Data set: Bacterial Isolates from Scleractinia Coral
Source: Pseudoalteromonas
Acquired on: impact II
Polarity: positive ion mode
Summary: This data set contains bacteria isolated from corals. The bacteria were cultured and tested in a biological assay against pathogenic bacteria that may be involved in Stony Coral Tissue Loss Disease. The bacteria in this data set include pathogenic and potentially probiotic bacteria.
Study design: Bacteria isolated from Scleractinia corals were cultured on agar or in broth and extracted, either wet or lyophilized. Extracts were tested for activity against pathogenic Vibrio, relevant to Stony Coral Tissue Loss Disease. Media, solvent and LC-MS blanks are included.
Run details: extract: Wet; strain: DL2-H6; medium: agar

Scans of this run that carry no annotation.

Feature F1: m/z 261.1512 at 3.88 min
> 30 % | 128.0704 120.0807 70.0651
≤ 10 % | 91.0547

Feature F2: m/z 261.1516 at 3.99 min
> 30 % | 120.0808 128.0705 70.0652
≤ 10 % | 86.0960

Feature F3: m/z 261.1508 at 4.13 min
> 30 % | 120.0806 128.0705
10–30 % | 82.0652
≤ 10 % | 86.0969

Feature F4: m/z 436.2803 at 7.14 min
> 30 % | 436.2798 168.0767 95.0602
≤ 10 % | 70.0653

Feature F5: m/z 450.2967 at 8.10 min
> 30 % | 450.2953 168.0765 95.0605
10–30 % | 97.1012
≤ 10 % | 84.0804

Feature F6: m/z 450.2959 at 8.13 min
> 30 % | 450.2954 168.0770 95.0604
10–30 % | 97.1017
≤ 10 % | 86.0960

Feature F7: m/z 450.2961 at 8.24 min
> 30 % | 450.2954 168.0767 95.0602
10–30 % | 125.0962
≤ 10 % | 83.0849

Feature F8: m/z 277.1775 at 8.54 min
> 30 % | 277.1772
10–30 % | 219.1355 110.0716
≤ 10 % | 86.0964 261.0661

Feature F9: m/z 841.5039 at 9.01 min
> 30 % | 841.5023
10–30 % | 479.3244 408.2864
≤ 10 % | 823.4917 838.5115 191.0813 173.0710 348.2651 279.1442

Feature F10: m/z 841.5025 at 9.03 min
> 30 % | 841.5015
10–30 % | 408.2855 479.3235
≤ 10 % | 823.4917 148.0869 330.2538 191.0818

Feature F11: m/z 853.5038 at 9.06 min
> 30 % | 853.5003
10–30 % | 491.3232 420.2855
≤ 10 % | 835.4879 262.1180 148.0862

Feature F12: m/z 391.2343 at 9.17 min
> 30 % | 137.0456 391.2344
10–30 % | 110.0715
≤ 10 % | 86.0974

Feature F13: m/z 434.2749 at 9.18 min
> 30 % | 152.0565 434.2746
≤ 10 % | 86.0595

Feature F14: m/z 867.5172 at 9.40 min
> 30 % | 867.5165
10–30 % | 434.3026 505.3396 849.5073
≤ 10 % | 210.9580 148.0869 208.1096 128.0702 280.1309

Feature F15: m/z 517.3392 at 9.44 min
> 30 % | 235.1190 517.3376
10–30 % | 110.0720
≤ 10 % | 166.0614 97.1014 70.0651

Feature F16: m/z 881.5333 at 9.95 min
> 30 % | 881.5318
10–30 % | 519.3532 448.3165 863.5214
≤ 10 % | 691.4373 501.3438 430.3051 388.2971 370.2852 262.1191 148.0869 128.0706 673.4260 624.2964 280.1296 226.1179 191.0824 473.3484

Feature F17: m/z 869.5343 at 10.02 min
> 30 % | 869.5319
10–30 % | 507.3539 436.3163
≤ 10 % | 851.5208 489.3447 679.4373 418.3062 148.0872 376.2950 262.1190 866.5391 358.2837 226.1194 128.0705 191.0812 280.1294 624.3000 661.4271

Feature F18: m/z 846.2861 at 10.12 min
> 30 % | 208.9596 210.9576 459.2564 131.0492 846.2867 844.2864
10–30 % | 460.2594 214.1188 246.1444 303.0011 827.2612
≤ 10 % | 457.1124 72.0807 360.1888 229.0930 829.2615 328.1622 196.0888

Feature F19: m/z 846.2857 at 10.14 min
> 30 % | 208.9597 459.2560 210.9576 131.0491 846.2847
10–30 % | 844.2844 460.2595 214.1187 246.1454 303.0022
≤ 10 % | 229.1177 827.2573 457.1132 829.2572 72.0804 196.0882 360.1881 329.1458

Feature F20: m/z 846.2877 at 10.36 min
> 30 % | 208.9597 210.9576 459.2559 131.0491
10–30 % | 846.2844 844.2863 460.2594 214.1190 246.1450 303.0015 457.1125 304.9996 329.1472 229.0932
≤ 10 % | 72.0808 211.9613 360.1884 196.0885

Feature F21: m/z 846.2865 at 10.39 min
> 30 % | 459.2559 208.9596 210.9577 131.0491
10–30 % | 846.2842 844.2859 460.2587 214.1188 246.1451 303.0016 304.9997
≤ 10 % | 457.1123 329.1457 229.0936 211.9611 829.2587 360.1881 827.2595

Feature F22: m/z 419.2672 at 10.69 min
> 30 % | 137.0457 419.2664
10–30 % | 387.2391
≤ 10 % | 97.1009 81.0696

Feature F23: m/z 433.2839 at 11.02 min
> 30 % | 137.0460
≤ 10 % | 125.0963 97.1009

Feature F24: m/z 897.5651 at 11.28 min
> 30 % | 897.5640
10–30 % | 535.3854 464.3503 879.5558
≤ 10 % | 128.0709

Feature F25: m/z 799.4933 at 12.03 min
> 30 % | 495.2850 305.2146 273.1895
10–30 % | 477.2753 229.1584
≤ 10 % | 139.0867 109.1016

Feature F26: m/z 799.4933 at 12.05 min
> 30 % | 495.2841 305.2141 273.1885
10–30 % | 477.2747 229.1591
≤ 10 % | 183.0764 139.0869 165.0661 231.1733 107.0495

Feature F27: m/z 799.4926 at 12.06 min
> 30 % | 495.2846 305.2142 273.1882
10–30 % | 477.2748 229.1591
≤ 10 % | 183.0767 139.0865 107.0498 247.1076 121.1015

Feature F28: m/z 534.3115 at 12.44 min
> 30 % | 182.0495 534.3100
10–30 % | 248.0992
≤ 10 % | 95.0852

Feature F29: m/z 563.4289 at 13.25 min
> 30 % | 293.2084
10–30 % | 561.4858 133.0604
≤ 10 % | 430.2977 270.2791 95.0856 81.0697

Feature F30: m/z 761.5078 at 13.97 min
> 30 % | 477.2743
10–30 % | 121.1012 183.0765
≤ 10 % | 279.1750 165.0648 251.1790

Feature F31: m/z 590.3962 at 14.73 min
> 30 % | 590.3948 191.1023 131.0816
10–30 % | 86.0599

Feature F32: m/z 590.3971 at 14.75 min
> 30 % | 590.3959 191.1025 131.0814 86.0599
10–30 % | 114.0550

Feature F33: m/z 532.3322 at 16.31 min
> 30 % | 182.0493 532.3315 194.0496
10–30 % | 250.1122

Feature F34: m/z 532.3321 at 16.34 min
> 30 % | 182.0495 532.3319 194.0493
10–30 % | 250.1120

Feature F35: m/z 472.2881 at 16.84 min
> 30 % | 164.0164
10–30 % | 216.1382 440.2608
≤ 10 % | 81.0693

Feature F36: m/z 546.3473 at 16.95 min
> 30 % | 182.0493 194.0495 546.3462
10–30 % | 250.1118

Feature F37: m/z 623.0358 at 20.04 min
> 30 % | 540.0065 393.9712 356.2198 455.9871 331.9536 413.9776
10–30 % | 351.9587 115.0873 289.9432 269.9386 125.9916 311.9487 373.9646

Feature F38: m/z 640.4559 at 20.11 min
> 30 % | 356.2199 640.4527
10–30 % | 115.0869
≤ 10 % | 70.0654

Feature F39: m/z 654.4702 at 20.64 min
> 30 % | 356.2197 654.4699
≤ 10 % | 115.0867

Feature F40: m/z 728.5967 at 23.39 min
> 30 % | 196.0969
10–30 % | 685.4346 728.5970 197.1005
≤ 10 % | 81.0702
